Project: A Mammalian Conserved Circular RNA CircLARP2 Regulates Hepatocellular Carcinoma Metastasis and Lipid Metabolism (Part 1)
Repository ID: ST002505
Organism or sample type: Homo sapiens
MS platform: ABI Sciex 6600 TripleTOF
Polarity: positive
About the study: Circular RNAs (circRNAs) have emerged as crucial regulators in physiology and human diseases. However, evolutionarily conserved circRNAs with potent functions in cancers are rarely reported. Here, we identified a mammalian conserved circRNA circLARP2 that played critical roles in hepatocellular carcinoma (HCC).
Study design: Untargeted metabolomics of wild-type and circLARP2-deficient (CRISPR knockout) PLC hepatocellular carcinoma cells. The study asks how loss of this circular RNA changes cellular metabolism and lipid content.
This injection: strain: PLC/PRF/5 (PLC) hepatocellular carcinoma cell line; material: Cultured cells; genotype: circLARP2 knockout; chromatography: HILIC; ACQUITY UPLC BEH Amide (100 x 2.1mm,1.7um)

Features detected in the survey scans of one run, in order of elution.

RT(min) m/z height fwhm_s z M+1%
7.61 231.988 5.3e3 10 - -
7.61 364.701 2.1e3 15 - -
7.61 427.051 2.1e3 10 - -
7.62 395.106 6.9e3 6 - -
7.62 665.115 5.4e3 4 1 36
7.62 148.058 4.6e3 7 - -
7.62 513.100 4.1e3 5 - -
7.62 355.229 2.2e3 3 - -
7.63 172.059 3.2e3 3 - -
7.63 327.077 2.9e3 5 - -
7.63 434.114 2.7e3 7 1 34
7.63 213.121 2.6e3 5 - -
7.64 223.080 4.7e3 7 - -
7.64 279.686 3.3e3 17 2 27
7.64 213.015 3.0e3 14 - -
7.64 318.176 3.0e3 25 - -
7.64 679.124 2.9e3 6 1 32
7.64 367.111 2.8e3 8 - -
7.64 293.096 2.6e3 4 - -
7.64 233.173 2.1e3 21 - -
7.65 263.122 5.0e3 8 - -
7.65 859.277 3.2e3 5 - -
7.65 783.889 2.3e3 4 2 66
7.65 285.119 2.1e3 18 - -
7.66 404.093 3.5e3 4 - -
7.68 492.239 7.6e3 7 1 30
7.68 535.076 4.2e3 10 - -
7.68 1134.295 4.0e3 5 - -
7.68 369.222 3.4e3 14 - -
7.68 134.044 3.0e3 4 - -
7.68 756.686 2.6e3 4 3 118
7.68 1134.729 2.6e3 5 - -
7.68 455.088 2.5e3 7 - -
7.68 1131.579 2.5e3 4 - -
7.69 325.042 9.3e3 15 - -
7.69 465.180 5.6e3 4 - -
7.69 1134.443 4.1e3 4 - -
7.69 556.131 3.7e3 5 1 25
7.69 1137.440 3.6e3 5 - -
7.69 1137.864 3.6e3 5 - -
7.69 1137.721 3.3e3 5 - -
7.69 1134.582 3.3e3 5 - -
7.69 1137.578 3.3e3 5 - -
7.69 1131.296 3.1e3 5 - -
7.69 1131.448 2.9e3 5 - -
7.69 1134.152 2.9e3 5 - -
7.69 1131.724 2.8e3 4 - -
7.69 1134.014 2.5e3 5 1 76
7.69 990.270 2.4e3 4 - -
7.69 1131.155 2.4e3 5 - -
7.69 992.760 2.3e3 5 - -
7.69 1134.858 2.2e3 4 - -
7.69 1137.301 2.1e3 5 - -
7.69 355.233 2.1e3 10 - -
7.69 992.883 2.1e3 5 - -
7.70 487.161 9.3e3 4 1 23
7.70 771.261 5.5e3 5 1 37
7.70 168.064 3.6e3 16 - -
7.70 347.026 2.2e3 11 - -
7.70 318.201 2.1e3 6 - -
7.72 471.065 8.1e3 4 2 30
7.72 941.124 5.1e3 4 1 40
7.72 590.087 4.6e3 4 1 23
7.72 466.012 4.3e3 4 - -
7.72 526.126 3.9e3 5 - -
7.72 387.197 3.7e3 9 1 24
7.72 236.650 2.9e3 9 - -
7.72 372.222 2.8e3 10 - -
7.72 323.089 2.5e3 6 - -
7.72 347.021 2.3e3 13 - -
7.73 236.152 8.3e3 9 - -
7.73 654.094 7.7e3 5 1 24
7.73 302.062 5.5e3 11 - -
7.73 471.290 4.6e3 11 1 33
7.73 588.210 4.6e3 4 - -
7.73 401.211 4.2e3 10 1 27
7.73 826.415 2.1e3 6 - -
7.74 324.045 1.1e4 10 - -
7.74 301.169 5.7e3 15 1 22
7.74 356.074 4.2e3 5 - -
7.74 272.170 3.1e3 12 - -
7.74 271.105 2.5e3 7 - -
7.76 304.161 1.7e4 10 1 16
7.76 206.054 3.4e3 12 - -
7.76 329.192 2.2e3 12 - -
7.77 491.071 5.6e3 6 2 49
7.77 359.194 5.4e3 7 1 21
7.79 176.037 4.7e3 20 - -
7.79 981.125 4.2e3 4 1 39
7.79 625.293 3.5e3 4 2 60
7.79 93.045 2.9e3 15 - -
7.79 360.136 2.7e3 16 - -
7.79 942.106 2.4e3 3 - -
7.80 473.147 1.8e4 4 1 18
7.80 451.164 9.0e3 6 1 21
7.80 489.120 5.0e3 5 - -
7.80 83.060 4.3e3 20 - -
7.80 348.137 3.3e3 7 - -
7.81 243.025 1.3e4 10 1 7
7.81 569.328 1.1e4 4 1 29
